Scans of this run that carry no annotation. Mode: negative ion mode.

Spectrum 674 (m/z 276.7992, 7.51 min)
276.8000 999

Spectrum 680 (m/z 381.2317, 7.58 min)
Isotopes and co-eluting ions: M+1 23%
381.2326 999

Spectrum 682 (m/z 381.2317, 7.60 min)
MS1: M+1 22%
381.2317 999
365.1630 94
319.2299 60

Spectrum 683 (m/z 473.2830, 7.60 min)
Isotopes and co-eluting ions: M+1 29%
473.2816 999

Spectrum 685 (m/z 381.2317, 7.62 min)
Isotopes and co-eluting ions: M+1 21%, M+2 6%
381.2324 999
319.2174 74

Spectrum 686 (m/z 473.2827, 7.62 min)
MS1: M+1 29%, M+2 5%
473.2816 999

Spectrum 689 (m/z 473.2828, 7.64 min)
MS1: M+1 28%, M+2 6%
473.2834 999
473.3877 113

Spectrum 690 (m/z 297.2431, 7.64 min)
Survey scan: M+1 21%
297.2440 999

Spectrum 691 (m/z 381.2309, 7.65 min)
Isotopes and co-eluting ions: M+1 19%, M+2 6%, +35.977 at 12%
381.2314 999
319.2280 100
297.2415 89
297.8900 87

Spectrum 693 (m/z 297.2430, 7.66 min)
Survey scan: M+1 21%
297.2452 999

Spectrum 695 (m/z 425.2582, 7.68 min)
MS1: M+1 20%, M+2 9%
425.2554 999

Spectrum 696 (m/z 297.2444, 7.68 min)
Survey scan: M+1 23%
297.2419 999
279.2288 253

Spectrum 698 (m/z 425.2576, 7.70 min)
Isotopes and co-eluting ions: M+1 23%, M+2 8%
425.2585 999
278.8966 144

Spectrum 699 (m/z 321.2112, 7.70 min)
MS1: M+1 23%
321.2112 999

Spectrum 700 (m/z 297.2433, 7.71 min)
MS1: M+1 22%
297.2455 999
155.1083 131
279.2342 106
171.0994 95
281.2462 72

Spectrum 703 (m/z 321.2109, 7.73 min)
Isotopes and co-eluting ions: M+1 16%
321.2104 999

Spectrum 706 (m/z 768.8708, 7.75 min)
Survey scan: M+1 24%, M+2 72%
126.9048 999
288.7776 60

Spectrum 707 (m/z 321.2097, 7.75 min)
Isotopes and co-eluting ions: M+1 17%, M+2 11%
321.2124 999

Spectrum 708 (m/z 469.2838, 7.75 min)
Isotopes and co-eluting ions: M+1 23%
408.2700 999
407.2681 963

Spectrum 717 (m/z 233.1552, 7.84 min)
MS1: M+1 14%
233.1548 999

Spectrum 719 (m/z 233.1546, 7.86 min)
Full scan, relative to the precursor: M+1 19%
233.1553 999
233.1846 58

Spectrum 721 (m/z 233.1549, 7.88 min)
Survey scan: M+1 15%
233.1551 999
187.0786 59

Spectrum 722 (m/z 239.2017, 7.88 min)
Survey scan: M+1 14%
221.0687 999

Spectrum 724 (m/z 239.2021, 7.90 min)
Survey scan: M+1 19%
221.0686 999

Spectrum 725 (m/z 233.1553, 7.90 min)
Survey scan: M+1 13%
233.1544 999

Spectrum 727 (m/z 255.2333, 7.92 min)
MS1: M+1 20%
255.2329 999

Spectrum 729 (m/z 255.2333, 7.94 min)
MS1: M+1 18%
255.2339 999

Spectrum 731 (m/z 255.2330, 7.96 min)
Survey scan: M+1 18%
255.2335 999

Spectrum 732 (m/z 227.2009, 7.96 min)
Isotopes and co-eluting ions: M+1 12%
227.2026 999
188.9378 157

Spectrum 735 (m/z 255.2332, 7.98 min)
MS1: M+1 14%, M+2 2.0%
255.2326 999

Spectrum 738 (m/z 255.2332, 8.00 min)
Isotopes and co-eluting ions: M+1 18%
255.2322 999

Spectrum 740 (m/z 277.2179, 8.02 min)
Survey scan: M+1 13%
277.2177 999
259.2098 646

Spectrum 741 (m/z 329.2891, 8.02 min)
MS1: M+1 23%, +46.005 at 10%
329.2892 999

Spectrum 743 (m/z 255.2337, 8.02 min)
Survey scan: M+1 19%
255.2344 999
126.9054 94

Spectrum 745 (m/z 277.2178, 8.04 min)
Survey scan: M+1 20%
277.2169 999

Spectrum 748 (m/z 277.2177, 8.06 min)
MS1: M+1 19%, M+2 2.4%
277.2185 999

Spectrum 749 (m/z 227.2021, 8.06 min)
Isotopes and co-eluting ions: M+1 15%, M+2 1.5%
227.2018 999
206.9468 45

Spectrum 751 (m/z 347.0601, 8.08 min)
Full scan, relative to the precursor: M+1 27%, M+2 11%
347.0600 999

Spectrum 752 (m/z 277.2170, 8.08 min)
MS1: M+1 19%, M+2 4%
277.2192 999

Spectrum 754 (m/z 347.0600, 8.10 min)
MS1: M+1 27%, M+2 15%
346.1437 999

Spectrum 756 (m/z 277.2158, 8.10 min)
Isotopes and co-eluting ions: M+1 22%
277.2180 999
127.0751 189

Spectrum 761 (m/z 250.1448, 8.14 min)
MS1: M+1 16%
250.1462 999
206.9464 71

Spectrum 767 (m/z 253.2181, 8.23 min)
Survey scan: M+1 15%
253.2209 999

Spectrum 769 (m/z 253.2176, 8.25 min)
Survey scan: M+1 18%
253.2172 999

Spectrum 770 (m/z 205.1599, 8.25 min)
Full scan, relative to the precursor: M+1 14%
205.1597 999
189.1306 18

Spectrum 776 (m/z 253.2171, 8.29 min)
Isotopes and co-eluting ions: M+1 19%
253.2171 999
242.6138 33

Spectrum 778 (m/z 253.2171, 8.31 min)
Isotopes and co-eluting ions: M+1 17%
253.2175 999
235.9146 40

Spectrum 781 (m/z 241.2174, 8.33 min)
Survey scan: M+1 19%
241.2179 999

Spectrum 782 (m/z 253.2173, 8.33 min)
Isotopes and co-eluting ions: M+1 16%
253.2172 999

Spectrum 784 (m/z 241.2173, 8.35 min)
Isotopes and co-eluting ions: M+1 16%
241.2172 999
222.0671 83

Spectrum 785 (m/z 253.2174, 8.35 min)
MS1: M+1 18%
253.2179 999
237.3004 33

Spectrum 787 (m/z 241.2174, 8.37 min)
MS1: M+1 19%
241.2180 999
222.0693 104

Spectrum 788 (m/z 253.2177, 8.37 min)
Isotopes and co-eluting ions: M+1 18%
253.2173 999
235.1957 40

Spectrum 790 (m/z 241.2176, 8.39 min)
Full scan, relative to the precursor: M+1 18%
241.2173 999

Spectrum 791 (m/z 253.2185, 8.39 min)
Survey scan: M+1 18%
253.2173 999
176.9250 51

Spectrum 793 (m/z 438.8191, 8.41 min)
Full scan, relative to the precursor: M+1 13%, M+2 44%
126.9064 999

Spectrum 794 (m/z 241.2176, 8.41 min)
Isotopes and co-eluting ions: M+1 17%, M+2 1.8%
241.2171 999

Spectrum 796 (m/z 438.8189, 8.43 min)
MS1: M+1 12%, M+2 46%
126.9055 999
176.1454 111

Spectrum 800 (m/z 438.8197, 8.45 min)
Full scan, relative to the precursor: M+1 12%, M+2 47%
126.9057 999
176.1452 236
267.0679 191
177.1502 145

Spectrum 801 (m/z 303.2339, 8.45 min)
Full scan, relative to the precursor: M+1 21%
303.2302 999
219.0845 920
289.1650 901
260.2484 862

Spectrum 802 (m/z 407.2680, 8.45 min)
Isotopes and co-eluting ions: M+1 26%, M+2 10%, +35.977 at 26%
389.2552 999
390.2562 351
407.2678 313
391.2492 109

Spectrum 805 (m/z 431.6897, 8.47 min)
431.6902 999

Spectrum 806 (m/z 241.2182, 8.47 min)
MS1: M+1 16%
241.2178 999
195.9374 43

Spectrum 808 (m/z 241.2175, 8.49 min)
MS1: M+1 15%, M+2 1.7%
241.2173 999

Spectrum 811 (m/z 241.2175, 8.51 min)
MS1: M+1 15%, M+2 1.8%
241.2175 999
108.0218 30

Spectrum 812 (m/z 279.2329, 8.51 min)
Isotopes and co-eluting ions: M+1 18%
279.2326 999

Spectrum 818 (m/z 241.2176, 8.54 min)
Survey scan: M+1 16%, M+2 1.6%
241.2179 999

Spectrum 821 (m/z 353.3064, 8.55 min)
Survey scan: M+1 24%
353.3038 999
169.1062 97

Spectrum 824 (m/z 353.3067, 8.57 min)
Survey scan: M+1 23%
353.3060 999

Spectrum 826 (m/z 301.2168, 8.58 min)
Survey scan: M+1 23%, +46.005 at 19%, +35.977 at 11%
301.2183 999
241.2186 819

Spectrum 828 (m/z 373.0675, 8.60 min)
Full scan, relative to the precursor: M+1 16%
373.0663 999
126.9052 291
245.1531 27

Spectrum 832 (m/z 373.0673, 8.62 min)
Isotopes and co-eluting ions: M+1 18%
373.0681 999
126.9045 487
245.1550 100

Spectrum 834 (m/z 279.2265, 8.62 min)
279.2328 999
280.2365 211
281.2400 23

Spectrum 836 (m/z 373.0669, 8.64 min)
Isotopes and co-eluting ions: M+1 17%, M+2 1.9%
373.0675 999
126.9049 451
216.1143 32
315.0961 32

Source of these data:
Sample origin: Asparagopsis taxiformis
Instrument: Bruker timsTOF
Study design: Seasonal survey of the red alga Asparagopsis taxiformis at Mediterranean sites, linking metabolite profiles to season and seawater temperature. Extracts of gametophytes were separated into crude and vacuum liquid chromatography fractions and profiled by LC-MS/MS.
Sampling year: 2021
Material: gametophyte thalli
Time: Winter
This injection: temp: 20
Study: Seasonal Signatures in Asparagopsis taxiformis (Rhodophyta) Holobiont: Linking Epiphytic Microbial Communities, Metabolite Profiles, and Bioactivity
